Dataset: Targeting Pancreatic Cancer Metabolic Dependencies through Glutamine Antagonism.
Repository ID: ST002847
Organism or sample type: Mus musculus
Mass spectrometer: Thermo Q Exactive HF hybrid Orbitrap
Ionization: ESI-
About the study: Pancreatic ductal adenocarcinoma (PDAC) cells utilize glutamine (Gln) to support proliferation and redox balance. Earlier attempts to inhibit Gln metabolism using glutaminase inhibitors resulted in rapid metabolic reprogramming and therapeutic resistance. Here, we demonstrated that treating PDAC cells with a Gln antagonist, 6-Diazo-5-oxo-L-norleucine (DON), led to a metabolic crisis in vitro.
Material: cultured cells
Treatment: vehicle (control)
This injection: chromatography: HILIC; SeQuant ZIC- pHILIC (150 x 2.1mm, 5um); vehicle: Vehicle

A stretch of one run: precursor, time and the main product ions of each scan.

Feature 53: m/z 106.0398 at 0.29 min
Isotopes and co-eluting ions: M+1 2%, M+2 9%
mzs = [78.058, 78.068, 78.078, 78.084, 78.091, 78.096, 78.103];
intensities = [47, 95, 57, 53, 100, 40, 38];

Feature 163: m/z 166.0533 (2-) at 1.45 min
mzs = [78.063, 78.069, 78.075, 78.084, 78.089, 79.956, 80.964, 109.650, 121.971, 121.981, 121.993, 122.010, 122.021, 166.054];
intensities = [4, 3, 3, 3, 6, 58, 3, 2, 5, 2, 8, 4, 5, 100];

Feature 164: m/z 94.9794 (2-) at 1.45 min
mzs = [76.969, 78.067, 78.078, 78.087, 94.980];
intensities = [100, 7, 6, 5, 60];

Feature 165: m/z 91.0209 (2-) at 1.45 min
mzs = [59.966, 74.990, 75.961, 78.062, 78.067, 78.078, 78.084, 78.092, 91.021, 93.000];
intensities = [14, 73, 6, 4, 10, 10, 9, 10, 12, 100];

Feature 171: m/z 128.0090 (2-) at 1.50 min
mzs = [51.958, 78.055, 78.061, 78.066, 78.071, 78.077, 78.083, 78.091, 78.100, 109.677, 109.684, 109.692, 121.956, 121.960, 121.968, 121.979, 121.991, 122.001, 122.019, 122.028, 122.045, 128.009];
intensities = [17, 30, 32, 73, 28, 63, 52, 68, 32, 19, 18, 24, 18, 18, 26, 65, 29, 78, 100, 25, 21, 99];

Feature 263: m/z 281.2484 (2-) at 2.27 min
mzs = [53.522, 78.052, 78.057, 78.062, 78.074, 78.083, 78.088, 78.097, 78.101, 110.051, 110.060, 121.930, 121.944, 121.966, 121.976, 121.987, 121.999, 122.006, 122.015, 122.041, 281.249, 301.532];
intensities = [1, 1, 1, 2, 2, 1, 3, 1, 1, 1, 1, 1, 1, 1, 2, 2, 2, 1, 3, 1, 100, 2];

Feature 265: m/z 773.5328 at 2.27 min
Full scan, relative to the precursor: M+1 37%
mzs = [78.958, 281.249, 773.534];
intensities = [5, 100, 24];

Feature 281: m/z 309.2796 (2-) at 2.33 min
mzs = [78.042, 78.054, 78.060, 78.065, 78.076, 78.085, 78.090, 78.094, 78.099, 110.130, 110.138, 121.952, 121.964, 121.974, 121.996, 122.013, 122.024, 122.040, 182.059, 210.390, 210.415, 309.280];
intensities = [1, 2, 2, 5, 5, 4, 1, 2, 2, 1, 1, 2, 2, 5, 6, 4, 2, 2, 1, 4, 2, 100];

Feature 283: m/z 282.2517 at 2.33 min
mzs = [56.909, 78.055, 78.061, 78.066, 78.073, 78.078, 78.087, 78.100, 121.951, 121.961, 121.974, 121.983, 121.985, 121.996, 122.013, 122.040, 181.077, 214.140, 282.252];
intensities = [1, 1, 2, 3, 2, 3, 5, 1, 1, 1, 4, 1, 1, 5, 4, 1, 1, 1, 100];

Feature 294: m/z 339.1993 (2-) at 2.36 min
mzs = [78.054, 78.060, 78.064, 78.069, 78.078, 78.083, 78.091, 78.095, 79.956, 119.049, 121.963, 121.970, 121.981, 121.999, 122.008, 122.013, 122.024, 183.012, 197.027, 301.531, 339.200, 355.108];
intensities = [2, 3, 2, 4, 5, 3, 4, 2, 4, 9, 2, 3, 3, 6, 3, 2, 3, 34, 3, 4, 100, 2];

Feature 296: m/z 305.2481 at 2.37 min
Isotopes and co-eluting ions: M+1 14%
mzs = [78.035, 78.054, 78.059, 78.067, 78.075, 78.081, 78.087, 78.096, 78.103, 80.975, 104.037, 121.933, 121.952, 121.978, 121.994, 122.005, 122.016, 122.034, 211.820, 232.935, 261.255, 305.249];
intensities = [1, 2, 2, 7, 5, 4, 6, 1, 2, 1, 1, 2, 2, 6, 11, 2, 8, 2, 2, 1, 2, 100];

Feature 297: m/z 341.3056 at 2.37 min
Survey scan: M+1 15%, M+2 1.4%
mzs = [59.013, 78.053, 78.064, 78.069, 78.075, 78.080, 78.089, 78.094, 78.102, 86.000, 88.015, 89.023, 91.039, 109.095, 121.976, 121.997, 122.007, 122.014, 122.025, 309.280, 339.289, 341.302];
intensities = [62, 23, 47, 21, 37, 34, 57, 33, 20, 19, 33, 38, 100, 24, 54, 64, 35, 31, 33, 29, 35, 52];

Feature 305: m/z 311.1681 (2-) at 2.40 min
mzs = [78.051, 78.060, 78.065, 78.074, 78.086, 78.097, 79.956, 110.138, 110.147, 119.049, 121.966, 121.977, 121.995, 122.017, 183.012, 197.027, 211.785, 311.169];
intensities = [2, 1, 4, 3, 4, 2, 2, 2, 2, 7, 3, 2, 5, 4, 35, 2, 3, 100];

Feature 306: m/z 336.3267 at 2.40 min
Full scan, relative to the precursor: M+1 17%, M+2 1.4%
mzs = [78.042, 78.054, 78.060, 78.066, 78.070, 78.072, 78.077, 78.086, 78.091, 78.100, 121.948, 121.970, 121.993, 122.003, 122.010, 122.021, 122.037, 128.062, 213.176, 213.197, 288.198, 336.328];
intensities = [2, 4, 3, 7, 2, 2, 6, 7, 3, 5, 4, 9, 13, 3, 4, 7, 3, 2, 2, 4, 2, 100];

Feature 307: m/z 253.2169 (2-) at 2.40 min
mzs = [78.054, 78.062, 78.066, 78.073, 78.079, 78.084, 78.089, 78.099, 109.535, 109.543, 121.949, 121.973, 121.987, 121.998, 122.017, 122.037, 127.761, 181.060, 181.075, 204.972, 213.134, 253.217];
intensities = [2, 1, 4, 2, 4, 1, 4, 2, 2, 1, 1, 5, 2, 6, 4, 1, 1, 1, 1, 1, 2, 100];

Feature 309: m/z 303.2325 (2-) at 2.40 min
mzs = [78.052, 78.062, 78.067, 78.073, 78.078, 78.086, 78.094, 78.098, 109.143, 121.949, 121.971, 121.979, 121.989, 122.000, 122.006, 122.016, 122.031, 122.039, 127.307, 212.250, 259.242, 303.233];
intensities = [4, 8, 3, 4, 6, 8, 4, 6, 3, 3, 11, 3, 10, 3, 4, 11, 3, 4, 4, 7, 10, 100];

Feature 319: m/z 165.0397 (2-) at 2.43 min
mzs = [74.989, 78.054, 78.066, 78.078, 78.088, 78.097, 78.102, 93.000, 109.462, 121.955, 121.968, 121.979, 121.992, 122.002, 122.022, 122.040, 149.009, 165.040];
intensities = [9, 4, 15, 14, 12, 5, 6, 10, 6, 6, 4, 10, 12, 8, 12, 5, 100, 26];

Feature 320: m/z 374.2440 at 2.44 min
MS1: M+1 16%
mzs = [78.057, 78.067, 78.079, 78.087, 78.092, 78.100, 78.104, 82.096, 121.976, 121.984, 121.994, 122.005, 122.021, 122.045, 124.076, 189.104, 220.807, 232.109, 374.245];
intensities = [1, 4, 4, 1, 4, 1, 1, 1, 3, 1, 4, 2, 4, 1, 1, 1, 1, 6, 100];

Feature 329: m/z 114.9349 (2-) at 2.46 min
mzs = [78.053, 78.062, 78.068, 78.072, 78.078, 78.083, 78.086, 78.090, 78.094, 78.098, 78.103, 110.228, 110.236, 110.247, 114.935, 121.970, 121.989, 121.999, 122.010, 122.014, 122.024, 122.038];
intensities = [6, 12, 9, 7, 13, 18, 6, 8, 7, 5, 6, 5, 6, 8, 100, 19, 14, 13, 13, 16, 8, 7];

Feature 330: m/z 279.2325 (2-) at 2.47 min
mzs = [78.051, 78.062, 78.074, 78.083, 78.089, 78.098, 96.959, 104.930, 109.865, 109.873, 109.883, 121.947, 121.970, 121.992, 122.010, 122.021, 122.037, 181.636, 210.098, 210.123, 279.233, 301.475];
intensities = [3, 6, 5, 2, 5, 3, 2, 1, 1, 2, 1, 3, 7, 9, 4, 3, 2, 1, 6, 2, 100, 2];

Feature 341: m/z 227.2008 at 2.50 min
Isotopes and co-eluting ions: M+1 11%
mzs = [78.034, 78.052, 78.063, 78.068, 78.074, 78.079, 78.083, 78.087, 78.096, 78.101, 104.932, 121.933, 121.946, 121.966, 121.977, 121.998, 122.014, 122.040, 182.165, 209.175, 212.927, 227.202];
intensities = [1, 2, 4, 3, 3, 3, 2, 7, 1, 3, 1, 1, 1, 2, 5, 7, 7, 2, 2, 1, 1, 100];

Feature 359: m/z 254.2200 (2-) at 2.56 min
mzs = [78.048, 78.053, 78.057, 78.061, 78.070, 78.075, 78.082, 78.087, 78.097, 93.823, 110.250, 121.926, 121.944, 121.961, 121.971, 121.987, 122.001, 122.009, 122.020, 182.244, 212.255, 254.221];
intensities = [2, 4, 3, 7, 5, 8, 3, 10, 4, 2, 2, 2, 3, 4, 9, 7, 6, 8, 4, 3, 7, 100];

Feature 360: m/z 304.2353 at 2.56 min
mzs = [78.052, 78.061, 78.067, 78.071, 78.078, 78.085, 78.090, 78.098, 109.884, 109.894, 121.936, 121.949, 121.958, 121.968, 121.988, 121.999, 122.007, 122.014, 122.039, 209.838, 260.247, 304.237];
intensities = [6, 12, 15, 9, 19, 14, 9, 8, 6, 6, 5, 8, 5, 20, 16, 16, 11, 21, 7, 38, 7, 100];

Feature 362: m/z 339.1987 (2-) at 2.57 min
mzs = [78.064, 78.076, 78.082, 78.086, 78.092, 78.101, 79.956, 98.720, 109.447, 109.454, 119.049, 121.950, 121.973, 121.998, 122.018, 122.027, 180.933, 183.012, 197.028, 212.443, 339.200, 354.630];
intensities = [4, 5, 4, 2, 3, 2, 3, 1, 2, 2, 9, 2, 6, 7, 6, 2, 1, 31, 2, 3, 100, 2];

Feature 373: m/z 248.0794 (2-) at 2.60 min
mzs = [78.064, 78.074, 78.082, 78.086, 78.092, 78.098, 79.956, 109.373, 121.948, 121.965, 121.976, 121.994, 122.007, 122.018, 127.570, 184.002, 184.505, 213.293, 248.080, 287.038, 354.375, 487.951];
intensities = [14, 9, 6, 14, 5, 7, 11, 4, 5, 8, 10, 20, 5, 15, 5, 17, 7, 7, 100, 8, 5, 7];

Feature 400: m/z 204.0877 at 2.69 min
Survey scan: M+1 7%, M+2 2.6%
mzs = [76.951, 78.052, 78.063, 78.068, 78.075, 78.080, 78.084, 78.089, 78.098, 121.953, 121.965, 121.976, 121.987, 121.998, 122.015, 122.032, 122.041, 185.191, 204.088];
intensities = [5, 5, 14, 6, 11, 4, 5, 10, 8, 5, 4, 12, 8, 12, 15, 4, 3, 3, 100];

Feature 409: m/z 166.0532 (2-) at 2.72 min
mzs = [78.063, 78.069, 78.073, 78.079, 78.088, 78.095, 78.100, 79.956, 110.194, 110.203, 121.956, 121.967, 121.978, 121.987, 121.998, 122.014, 122.039, 166.054];
intensities = [7, 4, 5, 4, 9, 3, 5, 59, 3, 3, 3, 3, 7, 5, 10, 8, 3, 100];

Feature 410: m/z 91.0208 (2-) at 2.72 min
mzs = [59.966, 74.990, 75.961, 78.058, 78.065, 78.069, 78.076, 78.083, 78.096, 91.021, 93.000];
intensities = [14, 70, 6, 5, 7, 4, 7, 7, 4, 6, 100];

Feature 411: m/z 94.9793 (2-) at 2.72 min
mzs = [76.969, 78.066, 78.075, 78.089, 94.980];
intensities = [100, 9, 7, 10, 62];

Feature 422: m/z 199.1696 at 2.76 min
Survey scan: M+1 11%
mzs = [78.041, 78.050, 78.054, 78.062, 78.068, 78.076, 78.086, 78.092, 78.097, 78.102, 84.991, 121.947, 121.972, 121.988, 121.999, 122.020, 122.040, 199.170];
intensities = [3, 5, 6, 13, 6, 18, 17, 6, 7, 4, 3, 6, 20, 11, 16, 17, 5, 100];

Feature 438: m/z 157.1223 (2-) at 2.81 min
mzs = [64.388, 78.043, 78.054, 78.064, 78.070, 78.075, 78.080, 78.088, 78.093, 78.101, 84.942, 86.867, 99.432, 109.949, 109.964, 109.972, 121.953, 121.973, 121.993, 122.003, 122.018, 157.123];
intensities = [2, 3, 6, 11, 4, 9, 4, 13, 3, 5, 2, 2, 2, 4, 4, 3, 4, 12, 16, 3, 13, 100];

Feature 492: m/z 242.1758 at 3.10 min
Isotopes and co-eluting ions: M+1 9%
mzs = [78.049, 78.061, 78.067, 78.073, 78.079, 78.083, 78.088, 78.097, 95.070, 97.905, 121.950, 121.963, 121.974, 121.986, 121.997, 122.014, 122.033, 127.918, 151.138, 181.159, 225.149, 242.176];
intensities = [5, 9, 6, 10, 5, 5, 15, 7, 2, 3, 5, 6, 12, 8, 12, 15, 5, 3, 3, 11, 22, 100];

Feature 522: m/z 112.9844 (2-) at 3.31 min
mzs = [68.995, 78.064, 78.075, 78.088, 121.970, 121.991, 122.017];
intensities = [100, 5, 5, 4, 5, 7, 5];

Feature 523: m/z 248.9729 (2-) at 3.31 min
mzs = [78.053, 78.061, 78.066, 78.073, 78.083, 78.088, 78.092, 78.097, 87.334, 93.601, 94.891, 109.469, 121.946, 121.954, 121.968, 121.977, 121.992, 122.011, 122.029, 127.686, 213.288, 248.973];
intensities = [4, 4, 7, 8, 5, 7, 3, 5, 3, 2, 2, 3, 3, 3, 10, 4, 15, 10, 4, 3, 6, 100];

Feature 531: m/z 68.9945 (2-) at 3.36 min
mzs = [50.793, 68.995, 78.024, 78.038, 78.049, 78.054, 78.058, 78.064, 78.074, 78.078, 78.086, 78.090, 78.098, 78.118, 80.458];
intensities = [1, 100, 1, 1, 2, 1, 2, 4, 4, 2, 5, 1, 2, 1, 1];

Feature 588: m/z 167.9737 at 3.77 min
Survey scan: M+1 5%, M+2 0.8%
mzs = [57.975, 59.970, 78.046, 78.058, 78.064, 78.071, 78.081, 78.087, 78.091, 78.096, 81.952, 102.034, 110.090, 110.098, 121.961, 121.971, 121.986, 122.005, 122.015, 134.006, 136.002, 167.974];
intensities = [5, 6, 1, 2, 1, 3, 3, 1, 1, 1, 1, 2, 1, 1, 2, 1, 4, 3, 1, 11, 10, 100];

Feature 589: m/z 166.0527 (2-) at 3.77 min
mzs = [57.975, 78.039, 78.051, 78.058, 78.063, 78.075, 78.084, 78.093, 78.098, 79.956, 104.639, 121.944, 121.965, 121.976, 121.989, 122.006, 122.017, 122.035, 127.976, 134.006, 158.613, 166.054];
intensities = [42, 6, 8, 8, 24, 18, 24, 6, 6, 44, 6, 6, 25, 8, 32, 13, 9, 6, 6, 84, 5, 100];

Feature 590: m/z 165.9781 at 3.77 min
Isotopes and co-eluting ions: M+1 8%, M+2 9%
mzs = [57.975, 79.956, 102.034, 134.006, 165.978];
intensities = [10, 4, 2, 21, 100];

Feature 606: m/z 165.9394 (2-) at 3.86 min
mzs = [57.975, 78.062, 78.074, 78.078, 79.956, 102.034, 121.970, 121.991, 122.001, 134.006, 165.941];
intensities = [46, 5, 5, 6, 20, 8, 5, 6, 5, 100, 9];

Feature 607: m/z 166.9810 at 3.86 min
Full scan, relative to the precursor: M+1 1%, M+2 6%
mzs = [57.975, 58.978, 78.048, 78.058, 78.063, 78.073, 78.081, 78.086, 78.093, 79.956, 97.920, 103.037, 121.944, 121.963, 121.982, 121.993, 121.999, 122.007, 122.031, 134.006, 135.010, 166.981];
intensities = [10, 2, 2, 2, 3, 4, 2, 3, 2, 4, 1, 2, 2, 4, 3, 3, 3, 5, 2, 2, 22, 100];

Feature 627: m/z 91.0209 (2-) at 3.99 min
mzs = [59.966, 74.990, 75.961, 78.049, 78.061, 78.075, 78.085, 78.095, 91.021, 93.000, 109.830];
intensities = [16, 73, 7, 4, 11, 7, 10, 5, 9, 100, 4];

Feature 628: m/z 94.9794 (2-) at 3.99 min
mzs = [76.969, 78.072, 78.078, 78.082, 78.088, 94.980];
intensities = [100, 6, 5, 4, 5, 58];

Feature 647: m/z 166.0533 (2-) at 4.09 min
mzs = [57.975, 78.050, 78.061, 78.073, 78.082, 78.096, 79.956, 121.945, 121.968, 121.991, 122.010, 134.006, 166.054];
intensities = [3, 3, 8, 6, 7, 3, 61, 3, 7, 8, 7, 5, 100];

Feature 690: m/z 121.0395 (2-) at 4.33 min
mzs = [53.827, 78.041, 78.052, 78.062, 78.072, 78.077, 78.080, 78.085, 78.093, 78.097, 78.131, 82.055, 86.625, 90.023, 109.441, 109.450, 109.490, 110.701];
intensities = [16, 21, 31, 85, 56, 32, 15, 100, 21, 26, 21, 16, 20, 17, 24, 15, 16, 15];

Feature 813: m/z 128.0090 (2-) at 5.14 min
mzs = [52.064, 78.034, 78.046, 78.052, 78.058, 78.064, 78.070, 78.075, 78.080, 78.085, 78.094, 93.823, 94.752, 109.310, 121.944, 121.967, 121.989, 122.008, 122.019, 122.036, 128.009, 146.077];
intensities = [14, 15, 17, 19, 21, 55, 29, 29, 23, 81, 24, 14, 15, 28, 25, 76, 100, 56, 24, 26, 18, 15];

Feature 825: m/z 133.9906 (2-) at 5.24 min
mzs = [78.049, 78.057, 78.063, 78.067, 78.073, 78.077, 78.085, 78.090, 79.956, 80.964, 109.439, 121.942, 121.960, 121.979, 121.990, 121.999, 122.004, 122.015, 127.648, 133.991];
intensities = [4, 9, 4, 5, 13, 9, 7, 5, 8, 100, 5, 4, 12, 10, 18, 10, 6, 6, 4, 14];

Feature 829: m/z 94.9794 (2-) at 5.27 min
mzs = [76.969, 78.061, 78.071, 78.083, 94.980];
intensities = [100, 6, 4, 8, 58];

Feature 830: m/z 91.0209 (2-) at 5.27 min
mzs = [59.966, 74.990, 75.961, 78.037, 78.047, 78.056, 78.062, 78.071, 78.079, 78.084, 78.096, 91.021, 93.000, 109.169];
intensities = [15, 69, 5, 4, 5, 6, 9, 10, 4, 9, 4, 9, 100, 5];

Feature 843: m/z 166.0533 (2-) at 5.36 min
mzs = [78.065, 78.074, 78.081, 78.086, 79.956, 80.964, 121.963, 121.974, 121.991, 122.016, 166.054];
intensities = [4, 7, 2, 6, 56, 3, 3, 4, 10, 5, 100];

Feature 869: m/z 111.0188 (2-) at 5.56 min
mzs = [77.132, 78.037, 78.053, 78.062, 78.071, 78.083, 78.088, 78.095, 93.819, 94.835, 109.404, 109.413, 111.019, 121.922, 121.953, 121.959, 121.969, 121.987, 121.997, 122.011, 122.033, 127.610];
intensities = [16, 16, 22, 62, 53, 66, 30, 31, 16, 21, 24, 15, 93, 16, 17, 17, 59, 100, 31, 70, 25, 24];

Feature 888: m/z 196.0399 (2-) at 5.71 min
mzs = [78.046, 78.058, 78.064, 78.070, 78.075, 78.079, 78.085, 78.095, 99.805, 109.431, 117.059, 121.941, 121.964, 121.974, 121.987, 121.994, 121.997, 122.006, 122.025, 122.035, 127.646, 214.770];
intensities = [14, 31, 18, 34, 19, 24, 26, 17, 10, 11, 100, 14, 48, 16, 51, 10, 15, 41, 10, 9, 12, 15];

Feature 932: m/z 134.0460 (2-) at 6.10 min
mzs = [78.043, 78.053, 78.063, 78.074, 78.087, 78.095, 78.099, 81.096, 92.024, 107.035, 109.384, 109.395, 121.903, 121.947, 121.967, 121.987, 121.998, 122.013, 122.038, 127.642, 134.046];
intensities = [4, 7, 15, 15, 12, 5, 3, 3, 11, 31, 3, 3, 3, 5, 15, 16, 7, 15, 4, 3, 100];

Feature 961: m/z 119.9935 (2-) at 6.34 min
mzs = [63.961, 76.951, 78.052, 78.061, 78.067, 78.072, 78.076, 78.084, 78.089, 93.820, 109.334, 109.429, 119.994, 121.970, 121.981, 121.989, 122.001, 122.005, 122.013, 122.027, 122.037, 127.641];
intensities = [8, 15, 7, 13, 21, 8, 34, 12, 26, 6, 6, 7, 100, 24, 11, 27, 18, 17, 23, 8, 7, 8];

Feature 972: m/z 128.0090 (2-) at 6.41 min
mzs = [78.038, 78.050, 78.061, 78.073, 78.078, 78.082, 78.087, 78.096, 93.819, 94.787, 109.344, 109.352, 119.975, 121.943, 121.965, 121.988, 121.997, 122.006, 122.016, 122.034, 122.054, 128.009];
intensities = [19, 30, 74, 72, 41, 25, 53, 32, 24, 15, 29, 16, 16, 24, 71, 100, 30, 31, 58, 19, 17, 64];

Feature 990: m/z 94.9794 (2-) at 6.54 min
mzs = [76.969, 78.073, 78.084, 94.980];
intensities = [100, 5, 5, 55];

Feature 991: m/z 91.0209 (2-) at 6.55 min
mzs = [59.966, 74.990, 75.961, 78.055, 78.059, 78.067, 78.073, 78.079, 78.083, 78.089, 91.021, 93.000, 109.452];
intensities = [12, 69, 5, 7, 9, 6, 10, 4, 9, 5, 10, 100, 5];

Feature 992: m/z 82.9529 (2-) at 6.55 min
mzs = [66.958, 78.039, 78.048, 78.052, 78.060, 78.065, 78.072, 78.079, 78.083, 78.088, 78.098, 82.953, 93.818, 94.673];
intensities = [9, 1, 1, 1, 1, 2, 1, 2, 1, 2, 1, 100, 1, 1];

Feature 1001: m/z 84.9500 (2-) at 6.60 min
mzs = [52.960, 68.955, 78.053, 78.062, 78.067, 78.072, 78.086, 78.097, 84.950];
intensities = [1, 9, 1, 3, 1, 3, 4, 1, 100];

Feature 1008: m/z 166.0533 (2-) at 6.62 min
mzs = [78.049, 78.060, 78.068, 78.081, 78.093, 79.956, 121.944, 121.962, 121.981, 121.992, 122.005, 122.029, 166.054];
intensities = [3, 6, 3, 5, 4, 54, 2, 6, 4, 3, 6, 2, 100];

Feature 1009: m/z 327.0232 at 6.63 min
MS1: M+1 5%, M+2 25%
mzs = [78.051, 78.061, 78.072, 78.077, 78.086, 78.090, 78.098, 82.953, 121.945, 121.967, 121.986, 121.997, 122.013, 122.023, 122.037, 168.214, 180.853, 211.928, 220.916];
intensities = [10, 25, 20, 13, 22, 16, 5, 100, 9, 25, 30, 14, 24, 12, 6, 5, 4, 21, 5];

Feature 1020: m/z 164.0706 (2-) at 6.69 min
mzs = [72.008, 78.050, 78.058, 78.063, 78.071, 78.077, 78.082, 78.088, 78.094, 78.098, 109.783, 109.792, 121.940, 121.956, 121.966, 121.981, 121.992, 122.014, 122.034, 147.044, 162.357, 164.071];
intensities = [22, 9, 7, 20, 14, 8, 16, 9, 7, 6, 8, 5, 5, 5, 23, 12, 29, 23, 7, 100, 5, 66];

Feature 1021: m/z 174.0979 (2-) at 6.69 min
mzs = [75.012, 78.051, 78.063, 78.070, 78.076, 78.085, 78.095, 109.627, 109.635, 121.897, 121.950, 121.964, 121.974, 121.988, 121.998, 122.007, 122.017, 122.036, 151.081, 156.075, 174.098, 181.227];
intensities = [16, 7, 28, 9, 25, 27, 7, 9, 7, 5, 7, 11, 10, 33, 9, 13, 12, 5, 6, 100, 62, 9];

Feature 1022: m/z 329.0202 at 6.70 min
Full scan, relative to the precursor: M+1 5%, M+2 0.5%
mzs = [78.052, 78.061, 78.070, 78.075, 78.079, 78.087, 78.091, 78.097, 84.950, 121.898, 121.947, 121.963, 121.973, 121.981, 121.991, 122.000, 122.014, 122.024, 122.035, 211.884, 211.908, 220.795];
intensities = [13, 49, 22, 22, 36, 25, 21, 14, 100, 12, 17, 48, 20, 16, 58, 33, 38, 12, 13, 17, 41, 12];
